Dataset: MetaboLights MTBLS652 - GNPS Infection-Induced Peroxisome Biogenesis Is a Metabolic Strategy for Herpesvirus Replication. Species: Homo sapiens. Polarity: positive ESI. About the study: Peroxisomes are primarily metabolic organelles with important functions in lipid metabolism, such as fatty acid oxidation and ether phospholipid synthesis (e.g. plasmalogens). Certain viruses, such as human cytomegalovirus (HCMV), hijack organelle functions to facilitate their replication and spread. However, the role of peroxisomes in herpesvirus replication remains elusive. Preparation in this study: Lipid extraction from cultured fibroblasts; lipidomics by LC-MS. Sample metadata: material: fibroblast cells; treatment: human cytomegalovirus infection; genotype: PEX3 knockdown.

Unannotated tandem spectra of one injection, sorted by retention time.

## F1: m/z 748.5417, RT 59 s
m/z	rel. int.
730.990	100
648.921	26
730.204	13
499.213	5
323.033	4

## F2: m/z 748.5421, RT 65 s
m/z	rel. int.
731.132	100
648.993	22
729.983	20
730.525	19
612.149	12
687.205	8
492.752	7
432.836	5
499.013	5
618.330	5
356.953	5
628.191	4
716.323	4

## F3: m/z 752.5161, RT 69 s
m/z	rel. int.
734.950	100
734.077	16
716.682	10
702.146	9
690.139	8
559.063	8
715.649	7
604.196	6
277.102	6
321.032	6
705.698	6
240.748	5
616.763	5
221.220	4
563.212	4

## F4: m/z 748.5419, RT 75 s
m/z	rel. int.
730.680	100
731.286	43
713.020	18
649.072	13
492.862	12
729.854	10
637.160	10
688.974	9
614.951	8
591.309	7
609.036	7
647.120	6
680.092	6
720.626	6
308.984	6
670.115	5
416.876	5
662.789	5
719.043	5
716.013	5
678.033	5
703.036	5

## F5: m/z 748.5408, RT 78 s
m/z	rel. int.
731.019	100
730.279	27
648.651	16
729.464	14
702.072	13
612.411	8
272.988	8
711.814	7
687.055	7
703.704	7
564.159	6
669.844	6
626.775	6
492.872	5
384.457	5
680.926	5
545.830	5
668.212	4
533.084	4
630.968	4
356.982	4

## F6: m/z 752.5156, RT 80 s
m/z	rel. int.
734.981	100
705.867	48
683.869	26
716.322	17
264.983	12
706.982	11
647.061	10
277.199	9
557.857	9
630.715	8
466.128	8
691.245	8
501.159	8
553.296	7
622.109	6
584.363	6
570.030	5
736.199	5
309.203	5
647.954	5
474.284	5
689.198	4

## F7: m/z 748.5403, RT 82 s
m/z	rel. int.
731.137	100
730.314	57
702.053	16
715.972	12
709.488	11
718.251	9
356.984	7
648.713	6
576.866	6
645.774	6
686.786	6
649.283	6
555.331	5
680.022	5
265.210	5
663.078	5
729.802	5
430.914	4
640.864	4
404.699	4
585.531	4

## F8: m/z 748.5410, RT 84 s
m/z	rel. int.
731.052	100
730.403	48
701.852	20
702.728	14
712.084	13
729.893	12
591.054	11
353.199	9
654.898	8
432.871	8
365.069	7
532.171	7
562.154	6
485.167	5
416.766	4
485.750	4
631.137	4

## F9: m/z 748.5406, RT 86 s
m/z	rel. int.
730.922	100
730.034	15
701.982	13
649.034	9
607.208	5
506.908	5

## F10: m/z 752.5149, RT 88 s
m/z	rel. int.
735.099	100
706.004	51
734.094	35
646.867	9
615.826	9
548.333	8
630.710	8
607.124	7
655.627	7
730.360	7
311.372	6
716.123	5
696.302	5
569.032	5
631.869	5
648.630	5
288.287	5
342.969	5
614.372	5
408.298	5
704.368	4
717.201	4

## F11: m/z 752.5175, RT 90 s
m/z	rel. int.
734.861	100
735.471	64
616.041	36
706.135	35
691.106	28
688.960	24
743.762	24
742.953	22
708.199	18
577.069	17
585.155	15
664.549	13
404.969	13
715.893	12
237.051	11
471.054	10
385.878	10
479.289	9
541.201	9
297.044	8
678.873	7
684.296	7

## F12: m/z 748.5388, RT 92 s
m/z	rel. int.
731.070	100
730.197	44
702.172	22
649.106	12
633.994	8
714.987	6
430.684	6
648.371	5
316.909	5
422.702	5
505.953	5
688.107	4

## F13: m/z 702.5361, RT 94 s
m/z	rel. int.
685.067	100
684.224	21
608.080	20
609.000	13
622.039	8
655.941	8
607.195	7
644.016	6
641.298	6
315.043	5
623.014	5
665.945	5
503.405	4

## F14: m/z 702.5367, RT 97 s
m/z	rel. int.
685.019	100
684.313	27
607.997	15
608.907	15
655.995	13
622.027	9
640.654	6
503.067	6
683.508	6
623.231	5
566.224	5
309.117	5
607.407	5

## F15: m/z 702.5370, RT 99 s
m/z	rel. int.
685.047	100
655.968	18
684.260	14
608.064	12
609.120	11
622.897	10
622.249	8
503.166	5
315.032	5
309.014	5
265.020	4
441.038	4

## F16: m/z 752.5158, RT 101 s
m/z	rel. int.
734.765	100
735.315	68
706.148	41
617.323	13
683.726	12
708.735	11
725.044	9
447.040	9
629.882	8
705.435	8
422.778	7
471.447	6
500.122	6
734.051	6
724.201	6
496.874	5
519.791	5
630.463	5
309.291	5
322.952	5
686.877	5
643.374	5

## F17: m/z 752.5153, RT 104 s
m/z	rel. int.
735.099	100
705.681	32
734.400	21
691.045	12
706.337	8
487.587	8
546.039	8
716.031	5
353.246	5
370.202	5
648.955	5
220.942	5
532.464	5
578.115	4
257.126	4
413.196	4

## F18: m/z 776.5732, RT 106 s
m/z	rel. int.
759.100	100
730.048	29
265.121	18
758.583	13
766.787	13
476.837	12
660.789	12
547.165	11
691.119	11
683.834	11
756.163	10
472.799	9
485.034	8
729.451	8
746.140	8
627.035	8
657.283	8
697.113	8
671.368	8
683.305	7
631.221	7
739.871	7

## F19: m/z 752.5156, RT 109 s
m/z	rel. int.
735.222	100
734.480	38
705.340	24
689.163	15
706.992	14
663.042	12
277.154	11
649.333	9
694.967	8
617.139	8
684.884	8
321.004	8
555.450	8
602.619	8
640.701	7
615.877	7
667.540	7
655.199	6
576.031	6
577.789	6
659.053	6
603.201	6

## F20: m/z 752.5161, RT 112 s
m/z	rel. int.
735.239	100
734.572	80
705.822	55
617.119	33
738.091	23
638.145	22
622.833	22
585.369	20
582.498	17
320.921	16
515.116	16
710.069	15
574.169	14
743.360	13
647.441	12
615.841	10
652.782	10
635.126	10
686.695	10
468.801	9
691.957	9
233.056	9

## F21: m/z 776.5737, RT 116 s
m/z	rel. int.
758.816	100
759.423	78
730.022	31
682.584	30
454.527	16
726.376	15
390.857	15
544.300	13
539.175	12
237.276	12
613.944	12
671.220	11
565.795	11
683.947	11
292.696	10
434.784	10
564.457	9
396.787	7
490.083	7
702.041	7
503.167	7
350.667	6

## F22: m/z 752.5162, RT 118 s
m/z	rel. int.
735.065	100
734.085	42
617.190	31
637.892	25
705.839	19
683.686	13
689.052	12
303.249	11
260.953	9
724.043	9
615.804	8
706.378	7
537.954	7
716.869	7
691.040	6
304.949	6
646.750	4

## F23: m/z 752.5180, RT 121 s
m/z	rel. int.
734.787	100
735.394	51
733.937	31
306.147	22
705.865	16
452.732	16
332.845	13
277.037	13
648.871	11
514.962	10
706.788	8
233.217	8
489.956	8
742.953	8
623.035	7
721.038	7
546.298	7
321.035	6
234.788	6
673.873	6
714.167	4
396.917	4

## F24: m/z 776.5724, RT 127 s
m/z	rel. int.
759.195	100
729.934	38
758.637	30
731.130	26
696.176	22
715.161	19
538.956	19
654.758	17
712.718	15
756.116	15
698.282	13
740.032	13
720.371	13
742.214	12
485.041	9
523.882	9
592.953	9
758.037	8
662.201	8
716.297	8
445.887	8
680.205	7

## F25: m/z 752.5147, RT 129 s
m/z	rel. int.
735.097	100
707.251	16
734.418	12
689.420	10
705.899	8
592.398	8
546.288	7
427.491	7
277.011	5
247.201	5
586.788	5
692.629	5
622.955	4

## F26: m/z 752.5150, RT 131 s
m/z	rel. int.
735.105	100
706.081	20
586.038	12
716.417	9
322.069	8
733.701	8
639.462	8
320.694	7
407.074	7
704.583	6
277.112	6
631.358	6
672.891	5
689.207	5
690.964	5
647.366	5
264.883	5
616.034	5
611.203	4
715.873	4
279.125	4

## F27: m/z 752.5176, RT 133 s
m/z	rel. int.
735.184	100
705.964	44
734.137	23
623.182	23
615.838	13
666.786	12
616.539	10
575.417	9
508.374	8
514.958	7
624.287	7
619.046	6
528.531	6
702.795	6
359.380	6
435.127	5
277.209	5
426.963	5
540.641	5
599.047	4
255.043	4
736.623	4

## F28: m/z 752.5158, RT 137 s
m/z	rel. int.
734.992	100
706.009	18
691.017	15
734.141	14
666.498	9
732.296	8
233.088	6
283.171	6
659.975	5
277.216	5
548.193	5
610.535	5
602.959	5
683.946	5
699.115	4
594.721	4
733.460	4
680.453	4

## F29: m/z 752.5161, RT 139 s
m/z	rel. int.
735.096	100
705.997	51
734.374	36
720.453	13
255.088	10
352.998	9
349.119	8
663.778	7
612.457	7
277.135	7
522.386	7
441.866	6
650.041	6
321.046	5
671.531	5
689.043	5
631.375	4
586.164	4
453.167	4

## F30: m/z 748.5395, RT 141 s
m/z	rel. int.
731.019	100
730.351	29
729.707	15
701.949	14
712.861	10
643.108	10
430.055	7
380.662	7
440.913	6
430.732	6
492.874	6
644.686	6
687.230	5
355.151	5
679.598	5
714.891	4

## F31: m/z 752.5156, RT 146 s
m/z	rel. int.
734.899	100
735.400	92
690.935	18
734.151	10
531.763	10
706.182	8
623.087	8
566.822	7
617.500	6
705.678	5
320.782	5
277.083	5
715.986	5
729.810	4

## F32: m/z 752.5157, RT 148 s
m/z	rel. int.
735.040	100
706.020	19
734.193	15
722.676	8
487.168	4

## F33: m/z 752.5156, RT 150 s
m/z	rel. int.
735.175	100
734.347	17
622.890	13
277.073	6
706.053	5
691.080	4
716.209	4

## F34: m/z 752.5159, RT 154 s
m/z	rel. int.
734.781	100
735.282	53
716.244	15
691.108	14
492.754	7
669.371	6
705.711	5
558.930	5
440.137	5
623.125	4
481.444	4
706.358	4

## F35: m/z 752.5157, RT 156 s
m/z	rel. int.
735.021	100
734.038	19
276.982	13
716.970	10
706.134	10
631.166	7
690.455	7
735.691	5
740.552	4
708.135	4
308.956	4
670.949	4
652.713	4

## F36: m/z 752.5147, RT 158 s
m/z	rel. int.
735.084	100
706.061	27
683.920	16
693.350	15
317.283	13
637.493	13
261.056	11
695.965	10
452.290	10
550.460	10
277.043	10
638.121	9
554.782	9
618.857	9
497.202	9
376.953	8
593.787	8
623.129	8
652.958	8
632.375	8
732.128	7
266.204	7

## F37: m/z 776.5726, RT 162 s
m/z	rel. int.
759.070	100
730.077	31
714.010	23
756.143	14
561.794	10
627.029	8
546.835	8
731.462	8
632.697	7
297.039	7
655.045	6
659.378	6
758.292	5
545.917	5
721.250	5
572.917	5
685.833	4

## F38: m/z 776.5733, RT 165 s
m/z	rel. int.
729.954	100
759.227	81
758.282	80
708.014	53
699.892	36
683.434	34
645.174	32
487.122	26
741.027	23
691.303	21
624.638	19
652.943	17
655.140	16
391.452	15
723.887	14
747.296	12
637.287	12
745.750	10
681.083	8
561.917	8
554.250	8
715.000	7

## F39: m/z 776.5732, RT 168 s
m/z	rel. int.
759.122	100
729.876	96
758.209	69
712.993	38
650.072	21
516.375	17
740.093	15
745.383	14
320.947	13
246.302	12
735.783	12
619.473	12
715.178	11
510.366	11
691.209	11
583.876	10
691.712	10
561.374	9
747.540	8
651.295	8
738.000	6
621.583	6

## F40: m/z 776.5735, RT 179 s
m/z	rel. int.
759.028	100
758.299	74
730.040	56
722.765	44
440.859	26
671.453	23
717.871	19
438.240	19
567.336	19
689.361	17
591.126	15
757.697	14
633.215	13
591.628	13
712.958	11
694.133	11
502.865	11
266.804	11
397.137	11
646.120	10
717.121	10
648.949	10

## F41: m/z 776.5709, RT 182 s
m/z	rel. int.
759.012	100
729.574	35
730.760	12
584.170	8
625.960	8
745.789	7
257.083	7
726.384	6
699.047	6
740.857	6
590.961	5
683.200	5
740.050	4
355.128	4

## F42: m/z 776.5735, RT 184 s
m/z	rel. int.
758.949	100
729.963	46
604.331	17
758.242	12
691.764	11
740.157	8
721.804	7
641.972	6
351.806	6
640.546	5
675.114	5
759.500	5
693.121	5
729.213	4

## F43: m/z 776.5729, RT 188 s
m/z	rel. int.
758.906	100
759.460	61
729.917	43
758.168	27
633.045	12
325.328	11
735.694	11
615.559	11
440.950	10
681.448	9
485.117	9
520.036	9
678.453	8
415.306	8
584.115	8
256.949	8
744.037	7
643.368	7
747.453	7
670.881	7
720.046	6
732.033	6

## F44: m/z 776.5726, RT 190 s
m/z	rel. int.
759.086	100
758.084	77
729.941	63
631.953	24
709.943	19
730.937	16
352.746	15
670.994	14
562.196	14
724.529	14
518.220	12
744.374	10
527.296	10
581.209	9
440.951	8
690.962	8
718.629	8
327.333	6
308.750	5
729.083	5
221.083	5
384.083	5

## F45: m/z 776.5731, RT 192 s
m/z	rel. int.
759.225	100
729.905	38
758.306	29
757.264	24
655.114	24
729.218	23
617.423	21
713.329	20
717.793	13
673.114	11
435.524	10
652.448	9
674.123	8
543.704	8
641.041	7
734.540	7
565.083	6
540.583	6
280.917	5
485.000	5
745.750	5
546.083	4

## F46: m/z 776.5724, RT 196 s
m/z	rel. int.
759.108	100
757.868	15
690.652	14
546.258	12
521.049	7
729.418	7
539.126	7
411.458	6
621.223	6
740.129	6
684.049	5
301.130	5
672.799	5
689.209	5
504.207	4
686.962	4
409.713	4

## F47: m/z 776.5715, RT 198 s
m/z	rel. int.
758.630	100
759.317	95
739.933	28
580.929	20
591.146	19
733.211	14
672.925	13
614.874	11
396.907	10
644.968	10
714.793	10
352.962	10
256.033	9
264.950	8
649.863	8
419.295	7
630.047	6
677.705	6
538.417	5
684.833	5
709.917	4
655.000	4

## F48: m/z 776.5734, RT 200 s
m/z	rel. int.
759.218	100
729.821	68
758.458	21
719.992	18
730.426	16
416.216	12
591.124	11
564.805	10
309.198	9
341.958	9
300.702	8
735.215	8
568.289	8
732.378	7
538.962	7
746.917	6
597.500	6
607.250	6
733.917	5
635.167	5
709.167	5
693.083	5

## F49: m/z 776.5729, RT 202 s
m/z	rel. int.
758.918	100
729.976	36
718.065	16
677.047	11
697.203	11
632.291	10
742.608	10
602.381	9
470.295	8
756.135	8
675.956	7
596.038	7
293.000	6
574.209	5
659.500	5
283.167	5
615.833	4

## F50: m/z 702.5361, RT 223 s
m/z	rel. int.
685.290	100
684.556	30
503.152	15
655.973	13
314.891	8
353.072	5

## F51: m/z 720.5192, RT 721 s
m/z	rel. int.
599.147	100
702.261	75
675.023	56
655.885	55
494.354	49
702.765	44
476.230	27
651.868	25
687.527	20
622.032	18
579.198	17
677.626	17
574.463	16
691.448	14
676.038	13
568.315	13
605.953	12
610.707	12
699.750	11
678.167	10
681.917	10
448.250	8

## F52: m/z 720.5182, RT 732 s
m/z	rel. int.
599.067	100
702.253	74
494.193	61
674.149	37
651.946	33
634.758	22
617.777	22
584.092	22
476.230	20
525.173	19
585.198	17
656.694	15
579.207	15
601.093	11
581.059	11
671.945	10
568.109	10
402.030	10
479.799	9
677.862	9
709.968	9
600.121	8

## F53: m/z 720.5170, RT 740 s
m/z	rel. int.
599.039	100
673.741	65
702.118	54
494.215	35
548.004	32
704.018	31
702.723	31
674.250	29
476.432	25
617.359	18
638.995	17
562.114	15
701.488	14
644.774	14
660.466	12
354.793	11
467.966	10
678.875	10
678.123	10
406.204	10
608.368	10
479.667	8

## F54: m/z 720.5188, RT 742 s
m/z	rel. int.
598.971	100
702.519	55
673.741	52
624.764	25
563.080	25
493.929	22
476.313	20
545.898	19
573.749	17
688.331	16
338.095	15
657.210	15
679.117	14
683.450	13
628.532	12
703.069	12
562.110	10
662.381	10
584.280	9
656.451	9
701.634	8
504.870	8

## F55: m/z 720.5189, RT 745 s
m/z	rel. int.
702.361	100
673.944	74
590.092	48
589.361	33
684.502	31
599.101	31
575.096	30
652.251	24
450.128	20
692.551	20
677.957	20
562.302	19
476.159	19
659.703	16
636.208	15
525.280	15
709.365	15
675.200	15
646.131	14
633.039	12
630.333	12
311.167	11

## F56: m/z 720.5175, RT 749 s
m/z	rel. int.
598.941	100
702.220	96
674.052	55
329.067	30
688.661	23
675.293	19
692.746	18
525.251	17
703.069	16
547.862	15
610.075	14
260.113	14
642.447	13
328.376	12
578.468	12
703.806	11
579.196	10
428.867	10
385.027	10
572.873	10
593.448	10
568.707	9

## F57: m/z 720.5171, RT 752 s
m/z	rel. int.
599.063	100
683.866	55
702.343	44
494.063	34
568.256	21
360.286	20
456.293	19
620.041	17
287.196	14
627.871	14
637.949	14
423.246	13
624.883	10
675.371	10
561.284	10
640.917	9
652.964	9
703.212	9
610.119	9
677.750	8
567.750	8
525.583	7

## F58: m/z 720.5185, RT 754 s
m/z	rel. int.
598.833	100
702.136	82
640.013	56
673.697	29
476.424	26
494.202	25
621.049	24
698.372	20
546.543	18
516.490	18
577.206	14
630.108	13
525.373	13
599.453	13
357.215	13
559.388	12
536.884	12
610.117	11
651.956	9
495.083	8
579.167	8
555.583	7

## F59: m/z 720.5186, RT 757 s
m/z	rel. int.
702.074	100
598.885	62
524.348	37
537.255	24
683.876	24
673.884	18
476.375	18
682.029	17
525.796	14
410.371	14
349.281	13
627.897	13
480.276	12
570.042	12
449.445	11
591.470	11
603.543	10
594.034	10
652.372	10
308.957	9
475.738	9
561.709	9

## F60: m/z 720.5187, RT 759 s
m/z	rel. int.
598.810	100
702.275	79
494.224	44
703.008	43
673.958	34
684.252	28
562.934	23
591.541	21
480.365	18
466.386	18
428.969	17
610.031	16
600.142	16
706.455	15
557.452	15
599.380	14
690.118	13
554.865	12
657.288	12
630.792	11
475.715	11
627.956	11

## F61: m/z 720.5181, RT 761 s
m/z	rel. int.
701.884	100
599.117	80
450.215	34
673.991	33
598.583	32
494.289	26
545.956	23
496.239	22
702.713	19
589.080	19
563.283	18
610.292	18
603.324	17
365.031	16
468.137	13
575.697	13
448.249	13
569.870	13
683.756	13
692.384	12
600.974	11
680.782	11

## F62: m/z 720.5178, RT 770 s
m/z	rel. int.
702.411	100
674.105	47
599.836	29
704.458	17
379.288	13
647.448	13
674.717	13
656.056	13
681.801	12
476.368	12
669.957	11
466.292	11
602.052	10
563.206	10
465.715	10
477.946	10
463.374	9
661.503	9
457.215	8
597.871	8
703.545	8
606.537	7

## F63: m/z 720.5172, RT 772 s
m/z	rel. int.
598.892	100
702.202	68
674.923	55
674.060	54
493.942	42
561.941	33
568.118	32
563.204	31
651.959	30
564.957	19
610.267	18
688.720	15
484.047	15
668.208	14
246.290	13
454.036	12
642.622	12
589.583	12
703.376	11
584.056	11
547.535	11
653.000	7
